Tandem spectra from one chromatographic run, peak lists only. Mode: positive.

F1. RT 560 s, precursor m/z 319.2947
{95.0856, 5} {210.1853, 17} {242.2114, 100} {243.2147, 21} {255.2429, 8}

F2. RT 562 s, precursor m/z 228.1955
{81.0700, 41} {83.0856, 39} {93.0698, 12} {95.0855, 100} {96.0888, 10} {97.0647, 8} {97.1011, 29} {109.1011, 66} {111.0803, 11} {119.0854, 18} {133.1010, 22} {147.1166, 12} {151.1480, 11} {175.1480, 68} {176.1513, 14} {193.1584, 29} {211.1691, 9} {228.1957, 12}

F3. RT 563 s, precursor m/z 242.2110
{81.0700, 16} {83.0856, 10} {93.0699, 8} {95.0856, 23} {97.0648, 4} {97.1012, 5} {105.0699, 4} {107.0855, 4} {109.1012, 16} {119.0856, 6} {133.1010, 8} {147.1169, 5} {175.1481, 11} {193.1587, 5} {210.1852, 26} {211.1885, 5} {225.1849, 9} {242.2114, 100}

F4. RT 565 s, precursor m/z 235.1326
{81.0700, 8} {95.0856, 8} {113.0231, 37} {119.0856, 11} {121.1010, 8} {123.1167, 34} {133.1012, 8} {161.0965, 8} {170.9570, 8} {175.1109, 8} {177.0548, 38} {177.0911, 8} {179.0705, 47} {179.1066, 16} {194.1177, 9} {212.9642, 8} {217.1217, 10} {235.1326, 100}

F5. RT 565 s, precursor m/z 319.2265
{81.0701, 62} {93.0701, 32} {95.0857, 41} {105.0702, 29} {109.1012, 64} {119.0856, 27} {121.1011, 42} {123.1169, 100} {133.1012, 37} {151.1114, 32} {157.1012, 31} {159.1167, 28} {242.2112, 39} {273.1843, 31} {283.2044, 33} {301.1788, 31} {301.2157, 38} {319.2261, 58}

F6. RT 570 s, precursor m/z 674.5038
{99.0805, 5} {101.0963, 5} {115.0754, 15} {117.0910, 100} {118.0943, 6} {175.1329, 38} {233.1747, 15} {447.3477, 11}

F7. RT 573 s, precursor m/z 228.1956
{81.0701, 41} {83.0857, 38} {93.0699, 11} {95.0856, 100} {97.0648, 9} {97.1012, 26} {109.1012, 57} {111.0804, 13} {119.0855, 16} {123.1167, 8} {133.1013, 18} {137.0961, 9} {147.1168, 11} {151.1483, 12} {175.1482, 61} {176.1514, 13} {193.1587, 25} {228.1966, 9}

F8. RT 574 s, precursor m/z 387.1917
{83.0493, 13} {101.0599, 8} {175.0157, 61} {176.0186, 5} {227.0484, 5} {231.0780, 9} {275.0684, 13} {331.1304, 100} {332.1336, 23} {387.1950, 13}

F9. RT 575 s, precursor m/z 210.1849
{81.0702, 30} {83.0858, 18} {93.0700, 11} {95.0856, 44} {97.0648, 6} {97.1012, 11} {107.0856, 8} {109.1013, 25} {119.0856, 12} {133.1012, 13} {147.1170, 6} {149.1325, 6} {151.1480, 6} {168.0768, 16} {175.1482, 28} {192.1015, 8} {193.1589, 10} {210.1853, 100}

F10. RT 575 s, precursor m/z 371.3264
{268.2634, 100} {269.2666, 26}

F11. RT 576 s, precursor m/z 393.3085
{126.0526, 56} {127.0562, 4} {220.9466, 8} {249.1484, 4} {268.2633, 26} {269.2661, 7} {290.2453, 46} {291.2480, 11} {335.3033, 55} {336.3067, 16} {353.1728, 3} {377.0621, 16} {393.3086, 100}

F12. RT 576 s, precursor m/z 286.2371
{81.0701, 30} {83.0857, 31} {95.0856, 75} {97.1012, 26} {109.1013, 55} {111.0805, 12} {119.0856, 18} {133.1012, 21} {147.1169, 14} {151.1483, 13} {175.1482, 90} {176.1516, 18} {193.1587, 58} {194.1621, 11} {210.1854, 28} {211.1697, 24} {228.1960, 100} {229.1993, 20}

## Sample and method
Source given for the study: environmental samples
Mass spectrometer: Q Exactive
Preparation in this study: Seawater extracted on PPL solid-phase cartridges, eluted with methanol; LC-MS/MS in positive mode on a Q Exactive.
Run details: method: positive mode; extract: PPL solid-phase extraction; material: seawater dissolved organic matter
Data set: Marine DOM Hawaii K-Bay Survey
